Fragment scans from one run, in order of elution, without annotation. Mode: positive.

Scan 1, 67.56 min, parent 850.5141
mass_to_charge <- c(184.0391, 576.5986, 577.6693, 709.6743, 791.7074, 807.7675, 832.1257, 832.9094, 833.8616)
rel <- c(9, 8, 4, 6, 100, 12, 5, 10, 5)

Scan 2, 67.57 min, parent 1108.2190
mass_to_charge <- c(297.3351, 552.6096, 553.6125, 554.6153, 555.6176, 556.6209)
rel <- c(5, 16, 66, 100, 69, 18)

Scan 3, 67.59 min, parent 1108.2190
mass_to_charge <- c(552.8512, 553.8500, 554.7164, 555.6242, 556.6376)
rel <- c(24, 88, 100, 54, 10)

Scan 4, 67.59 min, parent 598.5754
mass_to_charge <- c(112.9267, 131.1075, 135.1712, 162.0300, 171.1380, 185.1536, 260.9314, 322.0193, 397.4046, 433.4223, 451.4494, 463.2202, 465.4648, 598.5842)
rel <- c(7, 16, 7, 8, 17, 95, 8, 8, 16, 9, 52, 44, 12, 100)

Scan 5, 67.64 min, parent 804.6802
mass_to_charge <- c(183.9877, 605.6406, 663.7048, 786.7796)
rel <- c(100, 37, 5, 8)

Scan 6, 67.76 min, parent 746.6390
mass_to_charge <- c(183.9860, 552.6763, 605.6104, 703.5005, 728.7675)
rel <- c(30, 100, 22, 6, 6)

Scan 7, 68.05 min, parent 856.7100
mass_to_charge <- c(184.0135, 554.5406, 555.5516, 579.6377, 580.6541, 581.6621, 838.9766, 839.8367)
rel <- c(100, 11, 10, 6, 18, 22, 6, 6)

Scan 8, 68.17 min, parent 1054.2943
mass_to_charge <- c(147.0658, 149.0450, 207.0325, 221.0846, 222.0853, 225.0430, 239.0953, 266.9993, 281.0514, 282.0521, 285.0100, 299.0616, 300.0623, 341.0179, 342.0184, 355.0701, 356.0711, 359.0288, 360.0292, 400.9846, 415.0366, 416.0382)
rel <- c(20, 76, 18, 99, 25, 55, 33, 19, 93, 30, 37, 62, 20, 64, 28, 100, 51, 43, 23, 16, 28, 16)

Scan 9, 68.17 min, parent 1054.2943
mass_to_charge <- c(147.0659, 149.0451, 167.0559, 207.0326, 221.0848, 225.0433, 239.0954, 266.9995, 281.0517, 285.0102, 295.1030, 299.0621, 326.9662, 341.0183, 344.9774, 355.0705, 359.0293, 400.9850, 415.0376, 418.9957, 429.0892, 475.0033)
rel <- c(15, 56, 6, 14, 82, 40, 26, 15, 78, 30, 5, 53, 10, 60, 14, 100, 43, 18, 31, 6, 13, 5)

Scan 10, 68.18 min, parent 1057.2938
mass_to_charge <- c(147.0658, 149.0450, 221.0847, 222.0853, 223.0810, 225.0431, 239.0954, 281.0516, 282.0518, 283.0490, 285.0099, 299.0619, 300.0624, 301.0592, 341.0180, 342.0187, 343.0164, 355.0703, 356.0708, 357.0683, 359.0289, 360.0297)
rel <- c(23, 81, 100, 36, 23, 54, 33, 86, 39, 27, 29, 56, 30, 22, 48, 33, 29, 85, 63, 46, 31, 26)

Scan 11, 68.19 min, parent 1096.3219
mass_to_charge <- c(430.4555, 464.4809, 470.7877, 647.8607, 703.6652, 712.7914, 774.5371, 877.8630, 909.1101, 912.1793, 957.0995, 1001.3058, 1010.1551, 1035.3021, 1037.0580, 1038.0349, 1039.4569, 1051.7739, 1061.3402, 1062.1796, 1079.2263, 1080.1403)
rel <- c(14, 23, 18, 21, 13, 27, 14, 21, 18, 14, 29, 18, 14, 32, 25, 49, 44, 24, 15, 33, 100, 87)

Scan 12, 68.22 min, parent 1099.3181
mass_to_charge <- c(389.0637, 512.5169, 516.5583, 713.6871, 802.1224, 911.2946, 925.8859, 965.9360, 967.1035, 1011.1160, 1012.1814, 1017.1247, 1017.7653, 1028.1274, 1037.2756, 1038.2925, 1040.2264, 1041.3423, 1042.7953, 1052.4265, 1081.1611, 1082.1077)
rel <- c(15, 19, 13, 22, 19, 12, 24, 14, 16, 13, 20, 14, 14, 14, 23, 19, 14, 57, 12, 12, 65, 100)

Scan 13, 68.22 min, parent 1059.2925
mass_to_charge <- c(149.0450, 151.0417, 221.0846, 222.0854, 223.0808, 225.0431, 281.0512, 282.0520, 283.0486, 285.0095, 299.0618, 300.0627, 301.0592, 341.0175, 342.0181, 343.0157, 355.0700, 356.0707, 357.0680, 358.0683, 359.0312, 361.0262)
rel <- c(98, 30, 100, 45, 51, 56, 73, 50, 62, 32, 54, 36, 45, 41, 39, 49, 67, 57, 86, 50, 33, 39)

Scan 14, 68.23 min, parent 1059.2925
mass_to_charge <- c(267.0068, 268.9911, 281.0404, 282.0650, 283.0547, 284.0401, 343.0570, 355.1010, 356.1115, 357.0871, 358.0975, 359.1049, 429.1793, 430.1994, 431.1531, 432.1506, 433.1458, 504.1733, 505.1865, 506.1844, 507.1959, 1042.2478)
rel <- c(16, 18, 42, 31, 44, 17, 21, 70, 73, 100, 59, 30, 25, 33, 49, 40, 19, 22, 38, 33, 19, 17)

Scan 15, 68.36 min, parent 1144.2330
mass_to_charge <- c(135.1599, 159.8062, 272.8084, 467.4603, 552.6144, 566.6238, 578.6223, 592.6376, 611.3820, 813.9091, 864.6467, 871.5706)
rel <- c(30, 28, 33, 33, 44, 100, 79, 47, 39, 28, 33, 39)

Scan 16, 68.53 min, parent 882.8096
mass_to_charge <- c(184.0063, 184.9989, 413.3519, 441.4574, 479.5751, 493.6609, 504.4602, 507.5995, 601.5798, 626.2341, 627.5561, 719.8703, 777.8258, 797.7000, 822.5831, 823.7712, 824.8812, 825.9740, 839.6330, 864.4070, 865.0085, 865.9052)
rel <- c(100, 4, 7, 5, 10, 4, 6, 11, 4, 5, 6, 6, 6, 14, 28, 36, 14, 4, 5, 14, 24, 24)

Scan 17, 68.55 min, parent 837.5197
mass_to_charge <- c(339.9905, 445.4877, 463.4794, 778.7152, 819.9110, 820.5642)
rel <- c(16, 64, 100, 7, 4, 9)

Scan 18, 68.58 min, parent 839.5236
mass_to_charge <- c(339.9881, 341.0593, 342.0020, 445.5118, 446.5115, 447.4837, 463.4927, 464.5077, 465.5216, 563.6724, 564.6032, 654.6771, 762.6132, 779.6103, 780.6834, 791.6791, 792.6082, 795.7062, 796.7967, 820.9360, 821.8201, 822.5676)
rel <- c(22, 9, 12, 63, 40, 71, 93, 68, 100, 10, 23, 7, 24, 42, 62, 8, 34, 13, 7, 12, 26, 31)

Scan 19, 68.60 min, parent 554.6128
mass_to_charge <- c(535.8431)
rel <- c(100)

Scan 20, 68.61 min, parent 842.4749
mass_to_charge <- c(287.2368, 295.2289, 313.2585, 392.3401, 451.4619, 476.4359, 495.5007, 521.5233, 523.5490, 543.5142, 569.5112, 571.5507, 597.5724, 625.5920, 782.7255, 807.7906, 825.0015, 825.7852)
rel <- c(5, 4, 11, 10, 4, 4, 60, 55, 5, 6, 23, 7, 44, 31, 5, 7, 12, 100)

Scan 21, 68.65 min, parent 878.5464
mass_to_charge <- c(97.1011, 146.9819, 184.0734, 673.6487, 695.6309, 819.6243)
rel <- c(5, 35, 100, 23, 18, 42)

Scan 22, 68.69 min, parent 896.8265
mass_to_charge <- c(95.0852, 120.9661, 124.9999, 146.9820, 184.0735, 207.9985)
rel <- c(6, 5, 5, 10, 100, 13)

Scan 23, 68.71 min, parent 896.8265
mass_to_charge <- c(451.4811, 455.4210, 479.5057, 569.5239, 593.5157, 599.6058, 615.6110, 617.6052, 621.6399, 625.6132, 641.5743, 669.6179, 711.7159, 749.6853, 811.6660, 836.6754, 837.8031, 838.7786, 861.6597, 877.9861, 878.8900, 879.7909)
rel <- c(17, 29, 45, 30, 15, 22, 23, 14, 14, 14, 23, 18, 16, 24, 24, 28, 71, 36, 22, 14, 59, 100)

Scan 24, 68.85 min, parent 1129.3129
mass_to_charge <- c(147.0656, 149.0449, 221.0844, 222.0848, 225.0429, 239.0951, 266.9988, 281.0512, 282.0515, 285.0098, 299.0617, 341.0179, 342.0188, 343.0166, 355.0697, 356.0707, 357.0678, 359.0288, 360.0289, 361.0269, 415.0378, 429.0901)
rel <- c(18, 71, 100, 17, 52, 24, 14, 68, 20, 33, 53, 64, 21, 19, 75, 32, 28, 43, 19, 14, 18, 14)

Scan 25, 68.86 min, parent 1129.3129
mass_to_charge <- c(147.0658, 149.0450, 207.0322, 221.0846, 222.0851, 225.0431, 239.0955, 266.9992, 281.0515, 282.0518, 285.0100, 299.0618, 300.0624, 341.0181, 342.0184, 355.0703, 356.0710, 359.0291, 360.0294, 400.9841, 415.0374, 429.0893)
rel <- c(21, 78, 22, 100, 22, 65, 31, 22, 85, 27, 38, 56, 16, 73, 31, 97, 40, 57, 23, 20, 26, 17)

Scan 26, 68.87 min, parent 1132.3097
mass_to_charge <- c(149.0450, 221.0846, 222.0847, 223.0810, 225.0432, 239.0952, 281.0515, 282.0521, 283.0486, 285.0100, 299.0619, 301.0595, 341.0177, 342.0183, 343.0162, 355.0706, 356.0704, 357.0681, 359.0298, 360.0296, 361.0268, 566.6241)
rel <- c(90, 100, 38, 37, 62, 38, 69, 34, 36, 31, 56, 25, 54, 32, 48, 70, 48, 57, 42, 28, 38, 36)

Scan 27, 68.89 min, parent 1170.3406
mass_to_charge <- c(409.3312, 542.3708, 556.2516, 557.5598, 560.5148, 561.7410, 564.9809, 566.6466, 593.1267, 609.6740, 794.0208, 801.6637, 924.2087, 1108.2677, 1110.2671, 1112.2256, 1126.0277, 1127.0856, 1134.1906, 1148.2159, 1152.3365, 1153.2982)
rel <- c(20, 23, 20, 19, 24, 32, 19, 27, 39, 22, 29, 22, 28, 31, 62, 36, 32, 21, 26, 21, 75, 100)

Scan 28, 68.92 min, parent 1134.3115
mass_to_charge <- c(149.0450, 151.0419, 221.0846, 222.0850, 223.0807, 225.0432, 227.0398, 281.0515, 282.0518, 283.0483, 287.0068, 299.0616, 301.0591, 341.0178, 342.0181, 343.0157, 355.0700, 356.0707, 357.0680, 358.0684, 360.0291, 361.0267)
rel <- c(83, 30, 100, 39, 46, 62, 36, 56, 42, 54, 30, 42, 46, 40, 33, 58, 51, 50, 81, 40, 30, 45)

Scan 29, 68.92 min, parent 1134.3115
mass_to_charge <- c(267.0492, 268.9558, 281.0157, 282.0811, 283.0096, 341.0613, 342.0604, 343.0363, 344.0360, 355.1051, 356.1041, 357.0854, 358.0923, 359.0743, 429.1437, 430.1166, 431.1340, 432.1226, 433.1287, 505.1766, 506.1671, 507.1835)
rel <- c(16, 16, 20, 18, 31, 21, 17, 35, 16, 48, 50, 83, 48, 34, 40, 47, 100, 61, 55, 25, 17, 17)

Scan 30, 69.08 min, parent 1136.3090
mass_to_charge <- c(149.0453, 151.0412, 221.0851, 222.0865, 223.0806, 225.0423, 227.0390, 281.0523, 282.0509, 283.0484, 287.0116, 300.0644, 301.0615, 342.0175, 343.0140, 345.0072, 356.0634, 357.0692, 358.0683, 361.0234, 419.0315, 733.8927)
rel <- c(100, 59, 97, 53, 90, 57, 49, 83, 46, 48, 50, 48, 90, 44, 53, 54, 46, 68, 41, 65, 43, 43)

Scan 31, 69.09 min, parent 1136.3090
mass_to_charge <- c(283.1383, 343.0644, 345.1409, 356.1902, 357.1157, 358.1365, 359.0995, 360.2338, 430.1783, 431.1225, 432.1553, 433.1884, 434.1536, 435.1676, 506.2958, 507.2325, 1048.2874, 1075.8408, 1076.9573, 1078.0453, 1118.2008, 1119.2219)
rel <- c(24, 27, 20, 39, 61, 60, 29, 21, 23, 64, 55, 76, 40, 23, 22, 27, 21, 20, 33, 24, 100, 77)

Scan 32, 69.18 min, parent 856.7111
mass_to_charge <- c(183.9974, 509.5305, 523.5635, 535.5649, 537.6259, 571.5679, 583.5364, 597.5823, 611.5831, 625.6669, 796.7573, 797.8141, 837.8831, 838.9251, 839.8180)
rel <- c(100, 18, 11, 51, 4, 6, 7, 10, 16, 5, 7, 7, 6, 11, 59)

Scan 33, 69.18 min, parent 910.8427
mass_to_charge <- c(124.9999, 184.0734, 185.0769)
rel <- c(7, 100, 12)

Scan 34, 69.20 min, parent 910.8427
mass_to_charge <- c(441.4290, 451.5446, 469.4507, 507.5790, 580.5784, 581.6194, 633.7842, 634.7100, 635.7202, 735.6769, 791.7819, 805.9307, 825.8640, 833.7138, 847.7756, 850.8372, 851.8329, 852.8898, 863.6552, 892.1417, 893.0105, 893.9080)
rel <- c(22, 21, 19, 44, 33, 33, 25, 69, 100, 18, 16, 21, 24, 17, 20, 29, 29, 57, 27, 19, 60, 84)

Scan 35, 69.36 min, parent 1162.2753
mass_to_charge <- c(580.6403, 581.6440, 582.6468, 583.6494)
rel <- c(45, 100, 70, 13)

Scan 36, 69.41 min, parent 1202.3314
mass_to_charge <- c(147.0659, 149.0450, 167.0551, 207.0328, 209.0116, 221.0846, 225.0431, 239.0953, 266.9994, 281.0514, 285.0099, 299.0618, 324.9867, 326.9637, 341.0182, 344.9763, 355.0702, 359.0290, 400.9847, 415.0373, 429.0883, 475.0042)
rel <- c(22, 63, 6, 18, 7, 100, 54, 29, 19, 89, 41, 64, 7, 12, 80, 17, 82, 61, 22, 34, 15, 7)

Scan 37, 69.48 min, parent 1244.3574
mass_to_charge <- c(300.3715, 478.7778, 545.6985, 580.8802, 610.6764, 616.6461, 637.7720, 641.7158, 654.7039, 664.1531, 664.9249, 679.0062, 696.4182, 771.0504, 926.9518, 938.0928, 1012.0950, 1156.3661, 1169.0203, 1185.5073, 1225.9806, 1227.0146)
rel <- c(20, 7, 8, 52, 8, 23, 8, 31, 6, 41, 100, 25, 8, 8, 9, 14, 6, 11, 7, 15, 19, 31)

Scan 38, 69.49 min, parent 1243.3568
mass_to_charge <- c(580.8135, 581.8022, 597.7936, 606.6348, 610.5724, 638.5694, 641.5919, 724.7623, 851.0167, 902.9308, 956.6297, 987.8257, 1027.1178, 1156.2046, 1164.9458, 1184.3134, 1185.0583, 1198.2948, 1207.9359, 1225.2671, 1226.4564, 1234.7980)
rel <- c(66, 20, 21, 19, 44, 19, 32, 20, 19, 19, 22, 30, 18, 24, 38, 52, 22, 40, 22, 100, 18, 32)

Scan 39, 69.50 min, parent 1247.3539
mass_to_charge <- c(506.5362, 580.7817, 641.3982, 644.6003, 663.5884, 666.8622, 672.6765, 766.6349, 844.8826, 848.1352, 853.0235, 908.7921, 918.6924, 956.0837, 978.0400, 1101.1161, 1185.2288, 1187.3796, 1211.3309, 1214.1008, 1229.4043, 1230.2770)
rel <- c(37, 32, 32, 34, 60, 49, 42, 40, 32, 50, 33, 48, 37, 41, 36, 100, 39, 75, 83, 33, 72, 50)

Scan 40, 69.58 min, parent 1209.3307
mass_to_charge <- c(281.0524, 282.0434, 283.0249, 341.0019, 342.0873, 343.0589, 344.1058, 355.1279, 356.0947, 357.0909, 358.1839, 359.0985, 429.1617, 430.1505, 431.1301, 432.1167, 433.1603, 505.1672, 506.1898, 507.1467, 1191.1288, 1192.3164)
rel <- c(32, 31, 55, 29, 25, 41, 26, 34, 49, 67, 46, 33, 39, 50, 100, 73, 59, 37, 40, 33, 26, 28)

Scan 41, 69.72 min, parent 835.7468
mass_to_charge <- c(95.0859, 146.9832, 184.0734, 185.0771, 186.0782, 199.9239, 332.7735, 352.9148, 384.9706, 437.1814, 454.0801, 465.0995, 465.1908, 545.2485, 642.5573, 652.6008, 698.0253, 707.1036, 723.5850, 748.4941, 776.6122, 779.6476)
rel <- c(6, 5, 100, 26, 15, 4, 5, 4, 4, 5, 5, 5, 4, 4, 6, 22, 5, 5, 41, 8, 8, 73)

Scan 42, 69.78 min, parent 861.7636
mass_to_charge <- c(184.0735, 185.0771, 186.0779)
rel <- c(100, 27, 14)

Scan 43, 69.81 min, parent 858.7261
mass_to_charge <- c(183.9878, 509.4774, 523.5441, 537.5194, 549.5249, 559.6107, 561.5247, 563.5487, 573.5317, 575.6251, 577.5765, 585.5612, 587.5529, 589.5742, 599.5809, 601.5851, 603.5876, 613.6267, 823.8000, 841.0373, 841.8248)
rel <- c(100, 5, 5, 27, 12, 8, 11, 9, 9, 5, 14, 11, 9, 7, 8, 8, 14, 8, 7, 10, 43)

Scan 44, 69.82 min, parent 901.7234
mass_to_charge <- c(95.0854, 184.0736, 185.0772, 313.2739, 325.2138, 339.2897, 549.4883, 571.4700, 575.5045, 577.5194, 597.4868, 599.5020, 619.4698, 620.4735, 621.4874, 623.5040, 625.5191, 645.4863, 646.4900, 647.5018, 673.5176, 901.7238)
rel <- c(2, 18, 2, 1, 1, 2, 4, 3, 4, 3, 7, 4, 9, 1, 2, 4, 3, 10, 1, 8, 1, 100)

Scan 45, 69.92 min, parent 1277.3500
mass_to_charge <- c(147.0659, 149.0449, 207.0319, 221.0846, 222.0851, 225.0430, 239.0954, 267.0000, 281.0511, 282.0506, 283.0485, 285.0096, 299.0620, 300.0634, 341.0185, 342.0191, 355.0702, 356.0699, 357.0677, 359.0288, 400.9849, 415.0357)
rel <- c(19, 83, 21, 100, 17, 75, 37, 23, 88, 17, 16, 41, 57, 15, 64, 26, 60, 22, 22, 44, 17, 27)

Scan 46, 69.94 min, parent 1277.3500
mass_to_charge <- c(147.0656, 149.0450, 207.0329, 221.0845, 222.0835, 225.0431, 239.0955, 266.9991, 281.0514, 282.0516, 285.0103, 299.0621, 300.0630, 341.0178, 342.0177, 344.9752, 355.0702, 356.0706, 359.0286, 360.0293, 400.9845, 415.0375)
rel <- c(25, 74, 27, 100, 12, 68, 31, 24, 88, 22, 35, 66, 20, 69, 23, 14, 72, 27, 45, 14, 25, 28)

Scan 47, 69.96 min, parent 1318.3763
mass_to_charge <- c(461.6765, 613.6136, 619.6794, 708.6502, 755.6867, 799.0963, 984.0834, 1033.8950, 1106.3193, 1149.1182, 1160.2937, 1231.3495, 1234.2046, 1254.1741, 1257.6520, 1258.9761, 1260.3425, 1274.0885, 1283.3126, 1299.4879, 1300.6525, 1301.3542)
rel <- c(15, 14, 25, 14, 11, 16, 14, 10, 13, 16, 14, 17, 10, 15, 12, 48, 27, 18, 19, 16, 100, 18)

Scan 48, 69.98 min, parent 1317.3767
mass_to_charge <- c(429.4326, 640.7406, 706.8195, 708.6153, 711.8617, 723.9136, 864.6604, 885.9026, 904.3099, 920.8688, 993.9855, 1026.7668, 1123.5040, 1207.4506, 1243.3311, 1256.7969, 1257.6731, 1259.7144, 1282.2296, 1298.8591, 1299.5764, 1300.3633)
rel <- c(46, 40, 37, 55, 43, 43, 40, 32, 38, 34, 32, 57, 39, 32, 45, 46, 55, 54, 55, 49, 100, 81)

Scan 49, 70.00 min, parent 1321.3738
mass_to_charge <- c(580.7998, 627.7323, 669.8257, 673.3674, 761.8306, 911.7543, 916.0053, 1011.3820, 1040.0421, 1057.6973, 1139.3109, 1217.5421, 1231.6769, 1261.0480, 1262.0916, 1263.5302, 1278.0707, 1285.1775, 1291.6265, 1303.5343, 1304.3875, 1305.4486)
rel <- c(24, 18, 32, 19, 34, 22, 19, 28, 44, 21, 26, 23, 29, 31, 37, 21, 20, 38, 29, 100, 55, 46)

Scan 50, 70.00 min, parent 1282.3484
mass_to_charge <- c(149.0450, 221.0846, 222.0847, 223.0811, 225.0434, 227.0406, 281.0513, 282.0519, 283.0483, 285.0115, 299.0610, 300.0622, 301.0598, 341.0188, 342.0184, 343.0161, 355.0707, 356.0714, 357.0674, 358.0678, 359.0323, 361.0285)
rel <- c(82, 100, 44, 43, 55, 34, 61, 40, 61, 31, 40, 31, 43, 32, 35, 41, 37, 32, 52, 31, 32, 36)

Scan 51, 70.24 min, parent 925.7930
mass_to_charge <- c(311.2352, 312.3500, 313.3161, 575.6264, 576.6072, 577.6450, 578.6401, 579.6393, 580.6240, 602.6129, 624.6180, 625.6038, 626.6367, 628.6583, 650.6097, 651.6415, 652.6777, 653.6288, 654.6609, 890.9066, 907.9666, 908.8801)
rel <- c(6, 7, 6, 8, 9, 19, 69, 100, 55, 5, 8, 21, 26, 5, 8, 15, 12, 5, 9, 8, 22, 91)

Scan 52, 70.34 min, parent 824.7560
mass_to_charge <- c(523.2551, 524.0078, 524.7576, 525.5840, 549.8385, 550.7382, 551.5712, 552.4843, 553.5449, 577.9254, 578.8425, 579.5865, 580.5071, 807.8199)
rel <- c(4, 31, 69, 77, 25, 86, 100, 16, 14, 23, 86, 85, 4, 19)

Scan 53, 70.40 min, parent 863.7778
mass_to_charge <- c(95.0856, 235.9749, 256.8303, 283.7734, 287.2372, 313.2511, 400.8951, 533.4717, 551.4801, 590.5248, 742.4112)
rel <- c(71, 32, 37, 36, 50, 100, 35, 39, 58, 51, 41)

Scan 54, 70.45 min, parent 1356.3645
mass_to_charge <- c(281.0603, 282.0396, 326.9724, 341.0547, 342.0630, 343.1244, 344.1136, 355.0585, 356.1317, 357.0601, 358.1252, 359.1265, 429.1666, 430.0968, 431.0826, 432.1301, 433.1581, 503.0966, 505.1735, 506.0970, 507.2569, 1356.3827)
rel <- c(19, 21, 27, 37, 24, 37, 19, 64, 55, 91, 34, 27, 59, 58, 100, 63, 30, 21, 42, 33, 19, 52)

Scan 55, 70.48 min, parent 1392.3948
mass_to_charge <- c(527.3730, 563.5573, 670.5513, 756.7549, 929.8787, 939.9883, 958.5497, 979.8856, 1123.5470, 1133.2152, 1140.4551, 1250.3959, 1259.1436, 1304.8645, 1320.4587, 1328.2128, 1330.5626, 1334.3947, 1335.6737, 1350.8022, 1375.5544, 1376.5052)
rel <- c(18, 38, 17, 19, 20, 20, 22, 23, 27, 25, 20, 19, 25, 38, 19, 18, 20, 30, 25, 46, 100, 35)

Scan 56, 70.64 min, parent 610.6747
mass_to_charge <- c(296.3326, 297.3357, 298.3391, 300.3272, 301.3304, 325.3674, 339.3831, 352.3954, 353.3986, 354.4016, 356.3900, 357.3932, 591.6658, 592.6696, 608.6712, 610.6791)
rel <- c(64, 69, 10, 8, 8, 4, 4, 51, 78, 14, 6, 9, 60, 20, 5, 100)

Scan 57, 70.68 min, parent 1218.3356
mass_to_charge <- c(608.6717, 609.6743, 610.6774, 611.6810)
rel <- c(45, 100, 68, 11)

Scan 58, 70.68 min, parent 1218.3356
mass_to_charge <- c(609.2393, 609.9696, 610.6864)
rel <- c(100, 95, 53)

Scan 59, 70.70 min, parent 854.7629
mass_to_charge <- c(550.5679, 552.5970, 570.5699, 571.5305, 572.5520, 573.5395, 574.5536, 575.5413, 576.6661, 577.6119, 578.6472, 597.5624, 598.5734, 599.5656, 600.5638, 601.5670, 625.6270, 626.5810, 627.6729, 795.9393, 796.7377, 837.9003)
rel <- c(6, 5, 9, 31, 60, 41, 28, 16, 12, 9, 5, 36, 100, 76, 48, 29, 5, 16, 12, 6, 17, 9)

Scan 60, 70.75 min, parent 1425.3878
mass_to_charge <- c(147.0657, 149.0449, 207.0321, 209.0121, 221.0846, 222.0851, 225.0429, 239.0955, 266.9987, 281.0516, 282.0529, 285.0093, 299.0618, 300.0620, 341.0186, 342.0192, 344.9774, 355.0696, 356.0702, 359.0296, 400.9859, 415.0381)
rel <- c(22, 93, 24, 16, 100, 14, 84, 34, 25, 93, 26, 33, 64, 17, 68, 18, 16, 62, 17, 48, 26, 15)

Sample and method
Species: Homo sapiens
Acquired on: LTQ Orbitrap Velos
Preparation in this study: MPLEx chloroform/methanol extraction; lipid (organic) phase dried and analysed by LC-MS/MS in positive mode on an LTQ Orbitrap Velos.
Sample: material: Calu-3 2B4 cells; treatment: MERS-CoV delta4b mutant infection; time: 12 hours; method: lipidomics, positive mode
Study: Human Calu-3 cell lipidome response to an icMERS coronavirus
